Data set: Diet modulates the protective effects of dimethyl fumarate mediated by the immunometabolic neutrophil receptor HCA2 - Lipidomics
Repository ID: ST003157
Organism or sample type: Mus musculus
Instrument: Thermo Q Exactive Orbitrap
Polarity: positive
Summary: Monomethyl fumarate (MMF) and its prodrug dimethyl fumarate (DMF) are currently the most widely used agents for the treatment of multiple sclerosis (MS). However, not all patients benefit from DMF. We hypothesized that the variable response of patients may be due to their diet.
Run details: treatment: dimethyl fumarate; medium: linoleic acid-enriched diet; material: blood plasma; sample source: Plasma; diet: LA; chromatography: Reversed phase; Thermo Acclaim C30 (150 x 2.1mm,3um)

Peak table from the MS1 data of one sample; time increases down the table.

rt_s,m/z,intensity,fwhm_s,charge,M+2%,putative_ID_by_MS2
71,870.519,1.6e7,8,-,-,
72,738.442,3.7e7,5,2,-,
72,760.455,3.5e7,7,2,-,
72,716.429,3.1e7,7,2,-,
72,557.007,2.9e7,5,-,-,
72,672.404,2.9e7,5,2,-,
72,694.417,2.7e7,7,2,-,
72,804.480,2.1e7,8,1,-,
72,782.969,2.0e7,5,2,-,
72,628.378,1.8e7,7,2,-,
72,527.657,1.7e7,7,-,-,
72,650.391,1.7e7,7,2,-,
76,839.436,5.9e7,11,2,-,
76,853.462,5.1e7,11,2,-,
76,875.475,3.9e7,11,2,-,
76,803.397,2.8e7,11,2,-,
76,633.333,2.7e7,11,2,-,
76,847.423,2.2e7,9,2,-,
76,825.410,2.1e7,9,2,-,
76,941.513,1.5e7,13,2,-,
77,773.397,8.8e7,11,2,-,
77,743.397,8.7e7,11,2,-,
77,765.410,8.6e7,11,2,-,
77,751.384,8.4e7,11,2,-,
77,817.423,8.2e7,11,2,-,
77,795.410,8.0e7,11,2,-,
77,787.423,7.8e7,11,2,-,
77,729.371,7.4e7,11,2,-,
77,809.436,6.6e7,11,2,-,
77,721.384,6.4e7,11,2,-,
77,831.449,6.3e7,11,2,-,
77,699.372,5.8e7,11,2,-,
77,707.359,5.7e7,11,2,-,
77,861.449,5.0e7,11,2,-,
77,883.462,4.9e7,11,2,-,
77,685.346,4.4e7,11,2,-,
77,677.359,4.4e7,11,2,-,
77,905.475,3.8e7,11,2,-,
77,655.346,3.5e7,11,2,-,
77,663.333,3.4e7,11,2,-,
77,897.488,2.7e7,11,2,-,
77,927.488,2.5e7,11,2,-,
77,869.436,2.4e7,11,2,-,
77,781.384,2.2e7,9,2,-,
77,641.319,2.2e7,9,2,-,
77,759.371,2.0e7,9,2,-,
77,737.358,2.0e7,9,2,-,
77,919.501,1.9e7,11,2,-,
77,891.448,1.5e7,9,2,-,
77,949.502,1.4e7,13,2,-,
77,1331.729,1.4e7,11,1,-,
77,971.513,1.4e7,11,2,-,
91,471.185,1.8e7,11,1,-,
102,279.114,3.8e7,12,1,5,
109,440.274,8.8e7,10,1,4,LPC 12:0; C20H42NO7P [M+H]+
132,455.270,2.0e7,9,1,4,
132,542.321,1.9e7,13,1,5,LPC 20:5; C28H48NO7P [M+H]+
138,468.306,2.7e8,13,1,4,
138,518.321,6.2e7,13,1,5,LPC 18:3; C26H48NO7P [M+H]+
138,490.287,2.3e7,15,1,-,
138,935.604,1.5e7,10,1,17,C44H93N2O14P2+
142,961.620,1.6e7,12,1,-,
145,516.303,1.8e7,13,1,-,
147,494.321,3.7e8,14,1,5,
147,568.336,2.8e8,12,1,7,LPC 22:6; C30H50NO7P [M+H]+
147,987.635,2.6e7,11,1,19,
147,1035.633,1.4e7,14,1,-,
149,1013.650,5.1e7,11,1,17,
149,1037.650,3.6e7,9,1,-,
149,1111.664,2.4e7,9,1,21,
154,544.336,8.0e8,11,1,6,
154,1087.665,6.3e7,13,1,23,
154,1085.647,2.4e7,13,1,-,
154,526.325,1.6e7,13,-,-,
156,1063.665,2.0e8,13,1,19,
158,520.336,2.2e9,14,1,6,
160,1039.665,4.5e8,10,1,19,
160,502.326,5.6e7,12,1,6,
160,520.295,1.4e7,10,-,-,
162,482.321,1.4e7,16,1,-,
164,1061.647,4.3e7,16,1,-,
166,455.269,8.3e7,11,1,2,
166,542.318,3.7e7,19,1,-,
170,508.336,2.3e7,14,1,-,
171,1015.664,2.5e7,8,-,-,
173,1066.683,1.7e7,20,-,-,
173,1091.696,1.4e7,12,1,-,
175,546.352,4.0e8,12,1,6,
175,570.351,1.5e8,12,1,7,
175,568.333,3.3e7,14,-,-,
178,518.318,6.0e7,14,1,-,
187,496.336,2.6e9,12,1,5,
187,991.665,6.0e8,9,1,17,C48H101N2O14P2+
187,478.325,8.0e7,12,1,-,
187,1013.647,3.9e7,23,1,-,C48H100N2NaO14P2+
189,1041.680,7.5e7,23,1,-,
191,1017.680,2.7e8,16,1,19,
191,1039.662,2.4e7,20,1,-,
191,1024.724,2.1e7,14,1,-,
194,1067.693,3.1e7,12,1,19,
196,522.351,2.9e9,12,1,5,
196,529.395,1.6e8,12,1,5,
196,1050.739,5.4e7,10,1,25,
197,1043.696,5.2e8,12,1,19,
197,504.341,6.7e7,12,1,-,
201,1065.677,5.1e7,15,1,-,C52H104N2NaO14P2+
204,544.333,4.9e7,19,1,-,LPC 18:1; C26H52NO7P [M+Na]+
210,548.367,1.2e8,14,1,6,
210,570.349,1.7e7,14,1,6,
213,848.551,1.6e7,15,2,-,
213,870.564,1.6e7,15,2,-,
213,892.577,1.4e7,17,2,-,
216,482.357,5.8e7,11,1,5,C24H53NO6P+
216,826.538,1.4e7,15,2,-,
219,510.352,4.5e7,13,1,5,
221,616.172,1.7e7,18,1,11,
223,508.373,2.7e7,10,1,-,
233,546.349,2.0e8,10,1,5,
240,524.367,3.1e9,12,1,5,
240,1047.727,6.6e8,9,1,18,C52H109N2O14P2+
240,506.357,8.7e7,10,1,7,C26H53NO6P+
240,1593.069,3.5e7,10,1,45,
240,1593.570,1.5e7,9,2,-,
240,1571.087,1.4e7,9,-,-,
242,1069.709,1.1e8,13,1,19,C52H108N2NaO14P2+
242,1073.743,2.7e7,11,1,20,
242,524.326,1.9e7,15,-,-,
243,550.382,9.4e7,12,1,-,
245,482.321,1.6e7,10,1,-,
249,487.276,2.7e7,11,1,6,
262,538.383,2.2e7,10,1,6,LPC 19:0; C27H56NO7P [M+H]+
264,510.389,1.6e7,12,1,5,LPC O-18:0; C26H56NO6P [M+H]+
288,574.382,2.3e7,8,1,6,C28H58NNaO7P+
288,641.460,2.0e7,10,1,7,C33H67N2O6P [M+Na]+
290,622.441,7.3e7,10,1,8,C32H65NO8P+
290,644.423,4.6e7,8,1,7,
290,552.400,3.7e7,10,1,6,LPC 20:0; C28H58NO7P [M+H]+
290,619.478,1.5e7,12,1,8,C33H68N2O6P+
343,647.512,1.1e8,12,1,9,
346,669.494,5.7e7,12,1,9,
346,755.560,2.1e7,10,1,15,
349,650.475,1.0e8,11,1,9,C34H69NO8P+
349,672.457,4.8e7,11,1,8,
352,673.527,2.3e7,14,1,11,C37H73N2O6P [M+H]+
352,695.509,1.7e7,12,1,-,C37H73N2O6P [M+Na]+
357,580.433,1.5e7,15,1,7,
372,702.507,1.9e7,15,1,10,C38H72NO8P [M+H]+
396,479.370,3.3e7,10,1,5,
414,675.542,2.9e8,14,1,10,
414,697.523,1.1e8,14,1,9,
414,1372.058,1.4e7,11,1,38,
417,778.536,9.8e7,12,1,-,C44H76NO8P [M+H]+
417,800.518,1.6e7,14,1,-,
423,678.505,3.0e8,15,1,10,
423,854.566,9.3e7,15,1,17,C50H81NO8P+
423,700.487,4.6e7,18,1,9,PC 28:0; C36H72NO8P [M+Na]+
423,1372.791,3.8e7,15,1,30,
423,1389.818,1.5e7,11,1,29,
426,804.551,1.2e8,24,1,14,C46H78NO8P [M+H]+
426,826.533,1.7e7,24,1,18,
429,701.557,2.1e8,15,1,10,C39H78N2O6P+
429,723.539,5.4e7,15,1,11,C39H77N2NaO6P+
432,704.520,2.0e8,17,1,10,C38H74NO8P [M+H]+
432,726.502,3.6e7,17,1,10,C38H74NNaO8P+
438,754.536,2.5e8,18,1,12,
438,776.518,4.2e7,14,1,-,
443,830.567,2.1e8,16,1,16,
443,608.463,3.3e7,16,1,8,LPC 24:0; C32H66NO7P [M+H]+
443,852.548,3.0e7,16,1,-,
447,780.551,2.8e8,19,1,13,C44H78NO8P [M+H]+
447,802.533,3.8e7,19,1,-,C44H78NNaO8P+
450,730.537,6.2e8,16,1,11,
450,752.518,8.4e7,16,1,-,
457,804.551,8.0e7,13,1,-,
457,721.584,1.5e7,17,1,12,
460,756.552,5.3e8,23,1,13,
460,689.558,1.0e8,13,1,9,
460,778.534,6.2e7,24,1,-,C42H78NNaO8P+
460,711.540,2.0e7,13,1,10,
460,792.551,1.5e7,13,1,-,C45H79NO8P+
463,806.567,5.8e8,20,1,14,C46H81NO8P+
463,828.548,6.7e7,17,1,-,C46H80NO8P [M+Na]+
470,764.557,1.9e7,17,1,12,
474,599.502,7.5e7,13,1,10,
474,876.557,3.2e7,13,1,-,
474,719.568,2.2e7,13,1,-,C39H79N2O7P [M+H]+
477,1564.126,2.4e7,17,1,45,
477,718.537,1.5e7,21,1,12,
480,782.568,9.6e8,20,1,13,
480,625.518,3.2e7,14,1,9,C41H70O5 [M+H-H2O]+
480,902.573,1.4e7,14,1,17,
484,804.549,1.2e8,20,1,-,C44H80NO8P [M+Na]+
484,856.583,7.2e7,24,1,17,PC 42:9; C50H82NO8P [M+H]+
484,768.553,3.1e7,17,1,-,
487,507.401,2.2e7,14,1,-,
487,575.502,1.9e7,17,1,9,
487,854.565,1.7e7,20,-,-,
490,794.567,2.3e7,16,1,13,C45H81NO8P+
494,778.535,6.0e7,13,-,-,C42H78NO8P [M+Na]+
494,740.558,3.1e7,16,1,11,
